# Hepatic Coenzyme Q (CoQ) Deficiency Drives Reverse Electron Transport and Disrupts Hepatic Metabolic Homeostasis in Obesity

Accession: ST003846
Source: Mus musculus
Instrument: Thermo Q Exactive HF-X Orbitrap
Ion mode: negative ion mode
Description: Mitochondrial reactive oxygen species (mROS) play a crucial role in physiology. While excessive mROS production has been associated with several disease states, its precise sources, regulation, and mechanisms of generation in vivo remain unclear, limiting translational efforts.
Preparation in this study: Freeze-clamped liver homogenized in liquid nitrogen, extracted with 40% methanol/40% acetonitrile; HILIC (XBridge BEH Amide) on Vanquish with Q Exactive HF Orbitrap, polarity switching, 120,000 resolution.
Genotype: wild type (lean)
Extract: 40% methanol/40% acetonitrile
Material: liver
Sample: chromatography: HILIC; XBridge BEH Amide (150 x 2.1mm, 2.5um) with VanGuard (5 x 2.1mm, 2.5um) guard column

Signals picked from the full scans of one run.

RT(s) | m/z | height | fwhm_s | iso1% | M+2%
206 | 190.918 | 2.2e5 | 14 | - | -
209 | 171.028 | 1.8e6 | 13 | 5 | 1
209 | 275.856 | 3.9e5 | 12 | 4 | 106
209 | 240.978 | 3.2e5 | 10 | 6 | 41
209 | 277.024 | 2.1e5 | 9 | 11 | -
210 | 89.024 | 5.8e7 | 9 | 0 | 1
210 | 201.038 | 3.3e6 | 10 | 7 | 2
210 | 90.028 | 2.1e6 | 9 | 1 | -
210 | 247.014 | 7.3e5 | 10 | 7 | -
210 | 187.042 | 4.8e5 | 9 | 6 | -
210 | 221.012 | 2.9e5 | 9 | - | -
210 | 313.052 | 2.3e5 | 7 | - | -
211 | 151.026 | 1.2e6 | 7 | 5 | -
211 | 103.040 | 6.0e5 | 9 | 4 | -
218 | 189.041 | 6.4e5 | 8 | 7 | -
219 | 223.082 | 3.4e5 | 8 | 8 | -
219 | 163.061 | 3.3e5 | 8 | 6 | -
225 | 203.083 | 6.4e5 | 8 | 10 | -
225 | 103.040 | 3.7e5 | 8 | 3 | -
229 | 218.104 | 3.1e5 | 8 | 9 | -
233 | 164.072 | 2.1e6 | 9 | 10 | -
233 | 230.766 | 9.8e5 | 19 | - | -
233 | 246.075 | 2.5e5 | 9 | 12 | -
234 | 134.866 | 7.2e6 | 46 | - | -
234 | 232.764 | 1.9e6 | 40 | - | -
234 | 234.762 | 1.2e6 | 29 | - | -
234 | 172.958 | 8.5e5 | 48 | - | -
234 | 156.912 | 6.5e5 | 38 | - | -
234 | 247.843 | 5.3e5 | 38 | - | -
234 | 180.957 | 3.6e5 | 43 | - | -
235 | 236.759 | 3.9e5 | 29 | - | -
235 | 119.035 | 3.7e5 | 16 | - | -
235 | 112.923 | 3.7e5 | 38 | - | -
235 | 243.062 | 3.4e5 | 8 | 9 | -
241 | 116.929 | 4.2e5 | 94 | - | -
246 | 130.087 | 5.2e6 | 11 | 6 | -
246 | 212.091 | 5.1e5 | 11 | 8 | -
248 | 230.766 | 9.5e5 | 9 | - | -
248 | 245.845 | 5.1e5 | 38 | 4 | -
248 | 116.035 | 4.5e5 | 5 | 4 | -
248 | 138.860 | 3.1e5 | 20 | - | -
248 | 269.890 | 2.7e5 | 40 | - | -
248 | 271.888 | 2.5e5 | 40 | - | -
249 | 75.009 | 3.2e5 | 5 | - | -
251 | 119.035 | 9.0e5 | 6 | 3 | -
254 | 182.032 | 5.1e6 | 7 | 5 | 1
254 | 123.902 | 8.7e5 | 10 | - | -
254 | 139.026 | 5.8e5 | 7 | - | -
254 | 279.931 | 5.6e5 | 7 | 4 | 63
255 | 181.029 | 2.3e5 | 4 | - | -
257 | 204.971 | 2.6e5 | 11 | - | -
258 | 128.035 | 1.4e6 | 6 | 5 | -
258 | 99.006 | 4.5e5 | 13 | 2 | -
258 | 151.061 | 3.9e5 | 10 | 4 | -
258 | 181.010 | 2.7e5 | 12 | 4 | -
258 | 194.906 | 2.2e5 | 32 | - | -
260 | 146.046 | 1.5e6 | 7 | 5 | -
262 | 105.019 | 4.2e5 | 8 | 2 | -
264 | 98.972 | 4.0e5 | 10 | - | -
265 | 126.011 | 2.7e5 | 5 | - | -
265 | 101.061 | 2.5e5 | 47 | 7 | -
267 | 249.022 | 1.3e6 | 9 | 4 | 9
268 | 155.002 | 5.5e5 | 143 | - | -
268 | 232.764 | 5.4e5 | 25 | - | -
268 | 230.766 | 3.5e5 | 25 | - | -
268 | 234.762 | 3.4e5 | 23 | - | -
268 | 126.012 | 2.7e5 | 8 | - | -
268 | 312.087 | 2.1e5 | 9 | 9 | 6
270 | 187.073 | 2.7e6 | 13 | 8 | 1
270 | 73.029 | 9.1e5 | 330 | - | -
270 | 147.947 | 3.2e5 | 78 | - | -
270 | 101.061 | 2.6e5 | 16 | 7 | -
272 | 176.093 | 6.3e5 | 9 | 8 | -
272 | 196.073 | 2.8e5 | 12 | 7 | -
274 | 130.087 | 3.5e6 | 12 | 6 | -
278 | 136.863 | 1.7e6 | 39 | - | -
278 | 94.981 | 1.2e6 | 83 | - | -
283 | 172.958 | 1.1e6 | 26 | - | -
283 | 116.929 | 5.1e5 | 22 | - | -
283 | 119.017 | 4.8e5 | 34 | 3 | 2
283 | 194.906 | 2.7e5 | 16 | - | -
283 | 154.947 | 2.7e5 | 25 | - | -
290 | 134.866 | 5.5e6 | 31 | - | -
291 | 174.954 | 2.9e5 | 16 | - | -
291 | 375.950 | 2.2e5 | 18 | 15 | 32
295 | 148.044 | 4.7e5 | 13 | - | -
296 | 134.865 | 6.1e6 | 5 | - | -
296 | 297.973 | 6.9e5 | 24 | - | -
296 | 147.947 | 2.8e5 | 48 | - | -
296 | 138.860 | 2.6e5 | 49 | - | -
296 | 101.061 | 2.2e5 | 27 | - | -
298 | 182.032 | 5.4e5 | 9 | 5 | -
298 | 126.011 | 3.0e5 | 5 | - | -
298 | 124.033 | 2.4e5 | 17 | - | -
303 | 361.092 | 3.2e5 | 17 | 11 | -
304 | 134.866 | 5.9e6 | 10 | - | -
304 | 271.004 | 2.5e6 | 26 | 4 | 10
304 | 249.022 | 1.1e6 | 17 | 4 | 8
304 | 126.012 | 3.5e5 | 12 | - | -
308 | 125.007 | 4.3e5 | 25 | - | -
309 | 124.007 | 5.7e7 | 25 | 2 | 5
309 | 79.957 | 1.0e6 | 25 | - | -
309 | 206.011 | 8.9e5 | 51 | 5 | 5
309 | 281.997 | 5.6e5 | 23 | 6 | 7
310 | 222.135 | 1.2e6 | 6 | 8 | -
310 | 352.122 | 9.6e5 | 5 | 10 | 8
312 | 135.030 | 7.3e5 | 10 | 4 | -
312 | 96.976 | 6.9e5 | 25 | - | -
313 | 119.017 | 3.2e5 | 33 | - | -
314 | 154.947 | 2.4e5 | 9 | - | -
315 | 134.866 | 7.4e6 | 30 | - | -
315 | 132.868 | 6.7e6 | 75 | - | -
315 | 136.863 | 2.7e6 | 24 | - | -
315 | 180.067 | 9.4e5 | 7 | 8 | -
315 | 146.046 | 4.1e5 | 7 | - | -
315 | 138.860 | 3.1e5 | 27 | - | -
318 | 232.764 | 2.7e5 | 26 | - | -
319 | 116.929 | 6.3e5 | 23 | - | -
319 | 194.906 | 3.1e5 | 11 | - | -
325 | 155.046 | 3.4e5 | 6 | - | -
326 | 116.072 | 3.2e6 | 8 | 5 | -
326 | 296.135 | 7.0e5 | 6 | 11 | -
326 | 112.923 | 4.6e5 | 8 | - | -
326 | 198.075 | 2.8e5 | 8 | - | -
327 | 187.072 | 2.8e6 | 8 | 7 | 1
327 | 242.052 | 5.6e5 | 15 | 6 | -
327 | 196.073 | 4.8e5 | 6 | 8 | -
331 | 156.912 | 1.1e6 | 12 | 3 | 28
331 | 155.046 | 5.2e5 | 9 | 6 | 4
331 | 264.072 | 4.1e5 | 13 | 13 | -
331 | 276.955 | 2.3e5 | 11 | - | -
332 | 179.056 | 2.6e7 | 11 | 7 | 1
332 | 217.003 | 9.8e6 | 47 | 6 | 1
332 | 89.024 | 7.9e6 | 11 | 3 | 1
332 | 113.024 | 6.3e6 | 11 | 5 | 1
332 | 215.033 | 5.8e6 | 16 | 6 | 32
332 | 239.077 | 4.6e6 | 11 | 9 | 2
332 | 161.046 | 4.2e6 | 11 | 5 | 1
332 | 119.035 | 4.1e6 | 11 | 4 | 1
332 | 71.014 | 4.1e6 | 11 | 4 | -
332 | 101.024 | 3.5e6 | 13 | 4 | -
332 | 143.035 | 2.8e6 | 13 | 5 | 1
332 | 359.120 | 2.7e6 | 10 | 13 | 3
332 | 367.105 | 2.2e6 | 10 | 14 | 3
332 | 131.035 | 1.1e6 | 11 | 5 | -
332 | 85.029 | 9.2e5 | 11 | 5 | -
332 | 87.009 | 9.0e5 | 11 | 3 | 5
332 | 149.046 | 8.4e5 | 11 | 4 | -
332 | 299.006 | 7.8e5 | 42 | 11 | -
332 | 366.109 | 5.2e5 | 10 | - | -
332 | 223.798 | 4.6e5 | 16 | - | -
332 | 223.020 | 4.3e5 | 40 | 8 | -
332 | 95.014 | 4.1e5 | 13 | 4 | -
332 | 221.801 | 3.8e5 | 16 | - | -
332 | 401.076 | 3.3e5 | 7 | 12 | 18
332 | 94.981 | 3.3e5 | 5 | - | -
332 | 201.026 | 2.6e5 | 47 | 10 | 15
332 | 321.080 | 2.4e5 | 13 | 15 | -
332 | 125.024 | 2.3e5 | 13 | 8 | -
332 | 114.921 | 2.2e5 | 16 | - | -
332 | 383.065 | 2.2e5 | 6 | - | -
334 | 135.030 | 4.3e6 | 10 | 4 | 1
334 | 180.957 | 2.2e5 | 14 | - | -
334 | 220.996 | 2.2e5 | 46 | 11 | -
335 | 311.110 | 2.2e5 | 7 | 18 | -
336 | 136.863 | 2.0e6 | 5 | - | -
339 | 114.056 | 2.2e6 | 8 | 6 | -
340 | 196.059 | 2.5e5 | 7 | 6 | -
341 | 125.018 | 9.9e5 | 7 | 5 | 4
341 | 228.081 | 2.6e5 | 7 | 10 | -
343 | 94.981 | 8.1e5 | 15 | - | -
343 | 96.976 | 5.9e5 | 20 | - | -
346 | 123.902 | 1.0e6 | 20 | - | -
346 | 172.958 | 7.8e5 | 13 | - | -
346 | 116.929 | 7.3e5 | 18 | - | -
347 | 98.972 | 1.1e6 | 15 | - | -
347 | 174.993 | 5.4e5 | 43 | - | -
347 | 194.906 | 4.6e5 | 9 | - | -
348 | 134.866 | 5.7e6 | 5 | - | -
348 | 132.868 | 5.2e6 | 5 | - | -
348 | 136.863 | 2.0e6 | 5 | - | -
348 | 156.912 | 2.3e5 | 7 | - | -
348 | 138.860 | 2.3e5 | 5 | - | -
348 | 99.006 | 2.2e5 | 16 | - | -
350 | 223.799 | 5.1e5 | 5 | 6 | -
352 | 156.024 | 2.9e5 | 5 | - | -
354 | 238.994 | 7.0e5 | 8 | 8 | 7
355 | 156.991 | 9.8e7 | 7 | 5 | 9
355 | 352.945 | 1.2e7 | 5 | 8 | 22
355 | 450.922 | 6.7e6 | 5 | 10 | 28
355 | 254.968 | 5.5e6 | 5 | 6 | 14
355 | 548.899 | 2.7e6 | 5 | 14 | 33
355 | 646.876 | 1.3e6 | 5 | 13 | 39
355 | 336.971 | 1.2e6 | 8 | 8 | 14
355 | 434.948 | 9.3e5 | 8 | 11 | 22
355 | 314.980 | 7.2e5 | 9 | 9 | 6
355 | 310.934 | 6.3e5 | 5 | 8 | 23
355 | 408.911 | 6.2e5 | 5 | 10 | 26
355 | 744.854 | 5.2e5 | 5 | - | -
355 | 412.957 | 4.8e5 | 8 | 12 | 14
355 | 532.925 | 4.2e5 | 8 | 11 | 26
355 | 506.888 | 3.0e5 | 5 | - | -
355 | 510.934 | 2.7e5 | 8 | 11 | 19
355 | 746.852 | 2.6e5 | 5 | - | -
355 | 842.833 | 2.3e5 | 5 | - | -
355 | 630.902 | 2.2e5 | 6 | - | -
355 | 686.812 | 2.2e5 | 5 | - | -
359 | 119.017 | 8.5e5 | 5 | - | -
359 | 180.957 | 5.8e5 | 7 | 3 | 45
359 | 147.947 | 5.2e5 | 7 | - | -
359 | 179.038 | 3.5e5 | 5 | - | -
359 | 103.957 | 2.8e5 | 7 | - | -
359 | 149.945 | 2.2e5 | 7 | - | -
360 | 135.030 | 3.1e6 | 7 | 4 | 1
360 | 88.040 | 3.0e5 | 7 | - | -
361 | 123.902 | 7.5e5 | 18 | - | -
361 | 125.900 | 2.7e5 | 21 | 11 | 35
363 | 134.866 | 6.7e6 | 18 | - | -
363 | 132.868 | 6.2e6 | 18 | - | -
363 | 136.863 | 2.5e6 | 16 | - | -
363 | 94.981 | 7.3e5 | 18 | - | -
363 | 138.860 | 2.8e5 | 16 | - | -
367 | 223.799 | 2.5e5 | 16 | - | -
370 | 108.013 | 1.1e6 | 7 | 2 | 4
370 | 190.016 | 2.6e5 | 7 | - | -
371 | 172.958 | 6.4e5 | 18 | - | -
371 | 174.993 | 5.0e5 | 19 | 4 | -
371 | 116.929 | 4.0e5 | 16 | - | -
372 | 98.972 | 1.0e6 | 8 | - | -
372 | 130.062 | 3.8e5 | 7 | 4 | -
372 | 245.845 | 3.1e5 | 16 | 4 | 106
372 | 230.766 | 3.0e5 | 12 | - | -
374 | 232.764 | 4.7e5 | 12 | - | -
374 | 96.976 | 4.3e5 | 11 | - | -
374 | 234.762 | 2.8e5 | 12 | - | -
376 | 156.912 | 2.1e6 | 5 | 2 | 58
376 | 112.923 | 1.2e6 | 5 | - | -
376 | 114.921 | 4.6e5 | 5 | - | -
376 | 114.920 | 3.4e5 | 5 | - | -
376 | 160.908 | 3.1e5 | 5 | - | -
377 | 180.957 | 1.3e6 | 11 | 3 | 43
377 | 99.006 | 6.7e5 | 10 | - | -
377 | 245.043 | 4.7e5 | 12 | - | -
377 | 136.967 | 3.7e5 | 11 | - | -
379 | 141.017 | 1.0e8 | 8 | 5 | 1
379 | 305.023 | 1.3e7 | 5 | 8 | 1
379 | 223.020 | 1.0e7 | 5 | 6 | 1
379 | 387.026 | 8.4e6 | 5 | 10 | -
379 | 469.029 | 4.2e6 | 4 | 14 | -
379 | 119.017 | 2.1e6 | 6 | 3 | 3
379 | 551.032 | 2.1e6 | 4 | - | -
379 | 299.006 | 9.9e5 | 10 | 9 | -
379 | 179.038 | 7.4e5 | 5 | - | -
379 | 181.010 | 6.6e5 | 8 | - | -
379 | 498.056 | 5.7e5 | 4 | - | -
379 | 345.016 | 5.6e5 | 6 | 10 | -
379 | 381.009 | 5.1e5 | 8 | 9 | -
379 | 263.013 | 4.5e5 | 6 | 8 | -
379 | 427.019 | 3.0e5 | 5 | - | -
379 | 127.001 | 2.7e5 | 6 | - | -
380 | 170.044 | 1.2e7 | 5 | 5 | 1
380 | 199.070 | 4.1e6 | 4 | - | -
380 | 334.050 | 1.4e6 | 4 | - | -
380 | 416.053 | 1.1e6 | 4 | 14 | -
380 | 252.047 | 1.0e6 | 5 | - | -
380 | 281.073 | 2.9e5 | 4 | - | -
381 | 88.041 | 2.6e7 | 5 | 3 | -
381 | 185.939 | 2.4e6 | 4 | - | -
381 | 187.937 | 1.2e6 | 4 | - | -
381 | 123.902 | 5.2e5 | 5 | - | -
381 | 189.934 | 3.1e5 | 4 | - | -
381 | 196.994 | 2.9e5 | 5 | - | -
381 | 262.006 | 2.4e5 | 4 | - | -
383 | 96.976 | 1.2e6 | 8 | - | -
383 | 172.958 | 9.6e5 | 18 | - | -
383 | 174.954 | 4.8e5 | 4 | - | -
383 | 156.997 | 3.1e5 | 5 | - | -
383 | 154.948 | 2.7e5 | 14 | - | -
383 | 276.870 | 2.2e5 | 4 | - | -
384 | 134.866 | 1.1e7 | 15 | - | -
384 | 132.868 | 1.0e7 | 17 | - | -
384 | 136.863 | 4.1e6 | 14 | - | -
384 | 158.911 | 7.1e5 | 12 | - | -
384 | 138.860 | 4.8e5 | 15 | - | -
384 | 114.920 | 2.6e5 | 15 | - | -
384 | 246.030 | 2.4e5 | 9 | 9 | -
385 | 156.912 | 1.5e6 | 17 | - | -
385 | 112.923 | 8.9e5 | 14 | - | -
385 | 114.921 | 3.9e5 | 14 | - | -
385 | 160.908 | 2.2e5 | 17 | - | -
386 | 220.119 | 3.8e5 | 6 | 8 | -
386 | 123.902 | 2.9e5 | 23 | - | -
389 | 232.764 | 2.7e6 | 14 | - | -
389 | 234.762 | 1.9e6 | 13 | - | -
389 | 230.766 | 1.5e6 | 13 | - | -
389 | 245.043 | 5.8e5 | 6 | 6 | -
389 | 236.759 | 5.2e5 | 14 | - | -
389 | 269.890 | 3.1e5 | 18 | 5 | 84
395 | 116.929 | 3.7e5 | 32 | - | -
402 | 130.051 | 4.9e5 | 12 | 6 | -
407 | 99.006 | 5.2e5 | 17 | - | -
410 | 195.051 | 5.3e7 | 14 | 7 | 1
410 | 413.091 | 3.7e5 | 6 | 15 | -
410 | 217.033 | 2.9e5 | 10 | 7 | -
410 | 177.041 | 2.8e5 | 15 | 6 | -
410 | 277.054 | 2.7e5 | 8 | 10 | -
411 | 123.902 | 3.0e5 | 11 | - | -
412 | 341.109 | 1.5e6 | 7 | 13 | 2
412 | 537.167 | 1.2e6 | 5 | 19 | 5
412 | 401.130 | 1.0e6 | 6 | 16 | -
412 | 286.060 | 2.5e5 | 6 | - | -
412 | 450.985 | 2.2e5 | 11 | 15 | 64
415 | 292.950 | 3.9e5 | 14 | 7 | 71
416 | 74.025 | 2.5e6 | 9 | 2 | -
416 | 156.028 | 4.2e5 | 12 | 5 | -
416 | 114.902 | 2.7e5 | 5 | - | -
417 | 134.866 | 5.3e6 | 27 | - | -
417 | 132.868 | 5.2e6 | 67 | - | -
420 | 114.902 | 2.7e5 | 8 | - | -
421 | 193.036 | 2.7e5 | 13 | 7 | -
422 | 176.949 | 1.7e6 | 25 | - | -
422 | 180.941 | 1.2e6 | 23 | - | -
422 | 318.885 | 5.3e5 | 18 | 19 | -
422 | 316.889 | 2.3e5 | 21 | 21 | -
422 | 294.942 | 2.1e5 | 21 | - | -
424 | 234.920 | 3.9e5 | 22 | - | -
426 | 98.972 | 2.9e6 | 72 | - | -
426 | 178.945 | 2.4e6 | 36 | - | -
426 | 238.912 | 1.5e6 | 24 | - | -
426 | 136.863 | 1.5e6 | 55 | - | -
426 | 236.916 | 1.2e6 | 24 | - | -
426 | 240.908 | 8.8e5 | 19 | - | -
426 | 320.881 | 3.4e5 | 19 | 18 | -
426 | 204.971 | 2.8e5 | 13 | - | -
426 | 296.937 | 2.7e5 | 26 | - | -
426 | 174.954 | 2.6e5 | 21 | - | -
429 | 158.910 | 3.2e5 | 21 | - | -
430 | 230.766 | 1.2e6 | 21 | - | -
431 | 232.764 | 2.3e6 | 41 | - | -
431 | 234.762 | 1.5e6 | 39 | - | -
431 | 172.958 | 7.0e5 | 22 | - | -
431 | 236.759 | 4.5e5 | 40 | - | -
433 | 118.051 | 1.2e6 | 21 | 4 | -
436 | 127.051 | 2.3e6 | 11 | 4 | -
436 | 128.035 | 1.2e6 | 11 | 5 | -
436 | 227.065 | 1.1e6 | 14 | 8 | -
436 | 122.970 | 3.5e5 | 18 | - | -
436 | 123.902 | 2.8e5 | 23 | - | -
436 | 291.131 | 2.5e5 | 8 | 10 | -
436 | 335.095 | 2.4e5 | 10 | 11 | -
438 | 145.062 | 4.2e7 | 11 | 6 | 1
438 | 313.113 | 2.7e6 | 10 | 10 | 1
438 | 167.044 | 1.2e6 | 14 | 5 | -
438 | 161.046 | 5.1e5 | 9 | 7 | -
438 | 481.164 | 3.1e5 | 9 | 15 | -
438 | 146.059 | 2.9e5 | 13 | 7 | -
438 | 242.960 | 2.6e5 | 18 | 6 | 64
439 | 115.004 | 9.1e5 | 13 | 4 | -
442 | 186.104 | 1.1e6 | 308 | 11 | -
442 | 247.843 | 9.0e5 | 100 | - | -
442 | 245.845 | 8.3e5 | 113 | - | -
442 | 112.923 | 5.7e5 | 51 | - | -
442 | 249.047 | 3.4e5 | 14 | 9 | -
442 | 269.889 | 3.3e5 | 45 | 8 | 84
442 | 158.910 | 3.3e5 | 32 | - | -
442 | 101.061 | 2.2e5 | 44 | - | -
444 | 134.866 | 5.6e6 | 8 | - | -
444 | 230.766 | 1.3e6 | 20 | - | -
444 | 156.912 | 1.0e6 | 51 | - | -
446 | 249.841 | 3.2e5 | 89 | - | -
446 | 117.019 | 3.0e5 | 15 | - | -
446 | 223.799 | 2.9e5 | 89 | - | -
446 | 221.801 | 2.6e5 | 126 | - | -
446 | 138.860 | 2.5e5 | 60 | - | -
446 | 100.968 | 2.2e5 | 44 | - | -
447 | 402.165 | 2.8e5 | 8 | 14 | -
448 | 316.117 | 6.9e6 | 8 | 10 | 1
448 | 242.080 | 2.1e6 | 8 | 7 | 1
448 | 171.007 | 4.8e5 | 8 | 3 | 4
448 | 318.096 | 3.2e5 | 8 | 10 | -
449 | 196.054 | 7.8e5 | 10 | 20 | -
451 | 134.866 | 4.3e6 | 24 | - | -
452 | 135.030 | 2.4e5 | 15 | - | -
455 | 234.920 | 2.5e5 | 19 | - | -
459 | 104.035 | 1.6e6 | 15 | 3 | -
459 | 174.954 | 2.3e5 | 17 | - | -
460 | 181.010 | 2.8e5 | 87 | 5 | -
460 | 204.971 | 2.1e5 | 15 | - | -
464 | 188.057 | 2.1e6 | 12 | 8 | -
464 | 131.035 | 6.6e5 | 14 | 5 | -
466 | 296.052 | 3.3e5 | 8 | 8 | -
466 | 236.031 | 2.5e5 | 10 | 7 | -
467 | 214.049 | 8.4e6 | 7 | 5 | 1
468 | 193.036 | 4.6e6 | 12 | 6 | 1
468 | 383.114 | 3.7e5 | 11 | 15 | 6
470 | 112.923 | 2.2e5 | 8 | - | -
473 | 99.009 | 7.3e5 | 9 | 4 | -
474 | 117.019 | 2.7e7 | 13 | 5 | 1
474 | 73.029 | 2.0e6 | 15 | 3 | -
474 | 214.918 | 6.1e5 | 13 | 4 | 58
